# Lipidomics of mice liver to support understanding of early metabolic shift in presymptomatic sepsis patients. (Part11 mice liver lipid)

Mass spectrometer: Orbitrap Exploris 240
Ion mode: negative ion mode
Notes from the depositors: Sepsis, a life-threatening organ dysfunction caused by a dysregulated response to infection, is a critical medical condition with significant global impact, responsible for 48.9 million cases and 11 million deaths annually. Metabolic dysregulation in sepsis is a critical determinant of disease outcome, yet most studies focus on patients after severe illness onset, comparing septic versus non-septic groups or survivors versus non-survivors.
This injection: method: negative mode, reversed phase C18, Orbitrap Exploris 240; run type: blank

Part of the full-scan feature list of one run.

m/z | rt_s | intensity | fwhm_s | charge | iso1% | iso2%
289.906 | 40 | 1.2e5 | 4 | - | - | -
291.903 | 40 | 1.0e5 | 3 | - | - | -
330.992 | 40 | 9.8e4 | 3 | - | - | -
247.963 | 40 | 8.7e4 | 3 | - | - | -
385.021 | 42 | 8.3e5 | 3 | 1 | 25 | 12
297.047 | 42 | 2.2e5 | 3 | - | - | -
403.945 | 42 | 1.3e5 | 3 | - | - | -
310.870 | 44 | 2.3e5 | 24 | - | - | -
632.817 | 44 | 1.7e5 | 65 | - | - | -
564.830 | 44 | 1.6e5 | 40 | - | - | -
700.804 | 44 | 1.4e5 | 54 | - | - | -
418.894 | 44 | 1.4e5 | 51 | - | - | -
374.245 | 44 | 1.4e5 | 2 | - | - | -
278.908 | 44 | 1.2e5 | 5 | - | - | -
355.028 | 45 | 5.3e7 | 4 | 1 | 20 | 10
223.028 | 45 | 8.7e6 | 4 | - | - | -
503.084 | 45 | 3.6e6 | 3 | 1 | 47 | 24
383.982 | 45 | 2.5e6 | 4 | 1 | 26 | 13
202.079 | 45 | 2.5e6 | 4 | 1 | 15 | -
405.011 | 45 | 1.3e6 | 4 | 1 | 27 | 13
224.027 | 45 | 1.1e6 | 4 | - | - | -
399.035 | 45 | 1.1e6 | 4 | 1 | 20 | -
327.034 | 45 | 1.0e6 | 4 | 1 | 24 | 70
225.025 | 45 | 9.2e5 | 3 | - | - | -
203.087 | 45 | 6.0e5 | 4 | - | - | -
423.935 | 45 | 5.7e5 | 4 | 1 | 25 | 49
240.059 | 45 | 5.3e5 | 3 | - | - | -
423.016 | 45 | 4.6e5 | 5 | 1 | 21 | -
502.859 | 45 | 4.6e5 | 61 | - | - | -
434.872 | 45 | 4.0e5 | 102 | - | - | -
201.071 | 45 | 4.0e5 | 4 | - | - | -
203.074 | 45 | 3.7e5 | 3 | - | - | -
370.044 | 45 | 2.8e5 | 3 | - | - | -
549.090 | 45 | 2.6e5 | 3 | - | - | -
398.038 | 45 | 2.4e5 | 4 | - | - | -
456.991 | 45 | 2.1e5 | 4 | - | - | -
381.987 | 45 | 2.0e5 | 4 | - | - | -
394.039 | 45 | 1.9e5 | 4 | - | - | -
353.013 | 45 | 1.8e5 | 3 | - | - | -
227.494 | 45 | 1.6e5 | 4 | - | - | -
